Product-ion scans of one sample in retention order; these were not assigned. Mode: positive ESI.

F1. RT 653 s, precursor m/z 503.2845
productMz = [503.282, 457.279, 313.196, 278.928, 259.118, 215.179, 164.079, 159.111, 155.068, 136.061];
rel = [999, 299, 157, 147, 162, 140, 147, 145, 140, 195];

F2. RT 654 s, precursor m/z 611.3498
productMz = [609.340, 554.394, 553.389, 315.173, 314.182, 313.219, 313.181, 282.276, 263.198, 184.077];
rel = [203, 146, 404, 132, 193, 115, 999, 109, 145, 91];

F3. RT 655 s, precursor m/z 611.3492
productMz = [609.458, 609.332, 555.395, 554.398, 553.390, 314.183, 313.183, 299.305, 282.288, 263.190];
rel = [161, 425, 164, 245, 694, 205, 999, 130, 161, 145];

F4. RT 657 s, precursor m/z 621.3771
productMz = [619.593, 619.364, 618.591, 558.015, 540.010, 393.962, 313.179, 282.276, 265.270, 264.269];
rel = [238, 508, 340, 312, 227, 204, 268, 304, 204, 999];

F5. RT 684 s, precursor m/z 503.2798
productMz = [503.284, 501.352, 500.517, 500.383, 457.277, 399.234, 301.000, 280.820, 262.159, 190.159];
rel = [999, 126, 118, 126, 214, 207, 133, 135, 118, 118];

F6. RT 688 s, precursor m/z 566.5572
productMz = [564.518, 327.335, 312.246, 311.311, 310.311, 284.291, 282.277, 268.263, 264.268, 257.293];
rel = [209, 179, 155, 224, 466, 306, 425, 151, 999, 138];

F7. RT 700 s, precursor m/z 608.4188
productMz = [608.417, 606.370, 395.388, 364.220, 325.317, 264.269, 251.249, 221.138, 177.131, 126.099];
rel = [999, 173, 142, 144, 105, 114, 116, 110, 110, 132];

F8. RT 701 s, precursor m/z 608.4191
productMz = [608.422, 605.618, 605.469, 364.171, 323.206, 308.189, 264.261, 251.236, 161.133, 160.990];
rel = [999, 101, 103, 107, 100, 101, 125, 101, 114, 127];

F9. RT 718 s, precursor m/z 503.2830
productMz = [503.280, 500.556, 457.273, 416.930, 321.260, 266.983, 234.220, 194.193, 193.164, 159.118];
rel = [999, 134, 323, 122, 139, 151, 122, 213, 144, 172];

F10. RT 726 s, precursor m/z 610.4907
productMz = [610.495, 583.870, 422.290, 413.351, 328.227, 327.226, 323.306, 300.311, 264.311, 87.041];
rel = [166, 125, 134, 134, 151, 999, 142, 177, 140, 136];

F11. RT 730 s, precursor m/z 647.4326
productMz = [647.433, 609.489, 327.285, 327.228, 283.279, 282.276, 265.269, 264.267, 240.776, 178.135];
rel = [408, 183, 183, 783, 245, 451, 206, 999, 151, 165];

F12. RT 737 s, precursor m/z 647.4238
productMz = [647.431, 630.614, 610.491, 282.278, 265.275, 264.267, 244.173, 226.821, 180.897, 92.037];
rel = [646, 208, 195, 810, 330, 999, 210, 205, 187, 236];

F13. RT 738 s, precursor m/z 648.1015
productMz = [646.034, 633.642, 632.631, 630.617, 609.479, 282.277, 264.267, 262.249, 258.164, 229.143];
rel = [166, 209, 192, 261, 188, 401, 999, 192, 173, 186];

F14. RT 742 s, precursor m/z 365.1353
productMz = [320.374, 306.220, 305.164, 292.165, 261.330, 241.066, 184.881, 175.142, 135.080];
rel = [392, 379, 999, 493, 354, 784, 392, 771, 734];

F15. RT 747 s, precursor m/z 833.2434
productMz = [831.579, 429.091, 359.022, 358.062, 357.067, 356.066, 355.070, 239.095, 221.084, 184.069];
rel = [286, 420, 363, 226, 274, 356, 999, 290, 267, 344];

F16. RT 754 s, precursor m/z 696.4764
productMz = [694.636, 642.555, 573.360, 562.522, 561.505, 560.500, 559.532, 504.676, 184.026, 166.087];
rel = [208, 151, 161, 191, 472, 999, 163, 156, 173, 146];

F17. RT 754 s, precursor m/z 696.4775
productMz = [694.627, 657.018, 633.206, 618.881, 591.401, 561.503, 560.499, 552.505, 539.580, 212.980];
rel = [125, 108, 115, 113, 118, 548, 999, 139, 105, 99];

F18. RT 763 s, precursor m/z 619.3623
productMz = [619.364, 616.578, 574.358, 560.484, 476.015, 456.977, 282.276, 264.267, 222.998, 204.985];
rel = [999, 170, 187, 182, 195, 175, 231, 520, 199, 182];

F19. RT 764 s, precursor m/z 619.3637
productMz = [619.361, 616.586, 573.372, 540.007, 331.961, 331.117, 282.278, 264.267, 262.246, 242.965];
rel = [999, 174, 193, 229, 158, 155, 167, 302, 160, 167];

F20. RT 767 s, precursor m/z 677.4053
productMz = [677.404, 663.452, 608.392, 607.387, 552.337, 551.325, 537.400, 495.263, 439.198, 409.724];
rel = [539, 567, 250, 581, 177, 671, 342, 999, 201, 158];

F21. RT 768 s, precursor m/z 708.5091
productMz = [664.453, 663.457, 639.502, 609.400, 608.394, 607.389, 552.331, 551.327, 495.270, 439.204];
rel = [607, 331, 171, 259, 174, 999, 268, 856, 595, 152];

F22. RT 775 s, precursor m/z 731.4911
productMz = [689.441, 688.442, 687.440, 686.527, 686.438, 685.431, 592.532, 589.504, 99.119, 86.100];
rel = [43, 245, 900, 45, 999, 81, 57, 40, 44, 44];

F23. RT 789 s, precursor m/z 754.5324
productMz = [754.530, 752.519, 709.484, 697.475, 685.433, 613.504, 611.509, 302.966, 184.073, 164.007];
rel = [274, 393, 172, 251, 213, 205, 198, 170, 999, 573];

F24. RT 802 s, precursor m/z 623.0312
productMz = [623.025, 621.083, 540.006, 476.001, 455.986, 415.972, 373.970, 289.940, 269.940, 146.003];
rel = [888, 351, 999, 375, 393, 370, 324, 527, 393, 319];

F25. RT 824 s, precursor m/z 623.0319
productMz = [623.030, 558.014, 540.005, 477.985, 475.994, 457.978, 456.991, 455.988, 415.973, 393.970];
rel = [724, 175, 999, 210, 245, 149, 119, 184, 123, 201];

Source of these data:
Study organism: Homo sapiens
Instrument: maXis
Preparation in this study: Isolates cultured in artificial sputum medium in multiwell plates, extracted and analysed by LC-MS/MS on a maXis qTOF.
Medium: artificial sputum medium
Material: culture
Data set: CF Strains ASM Media
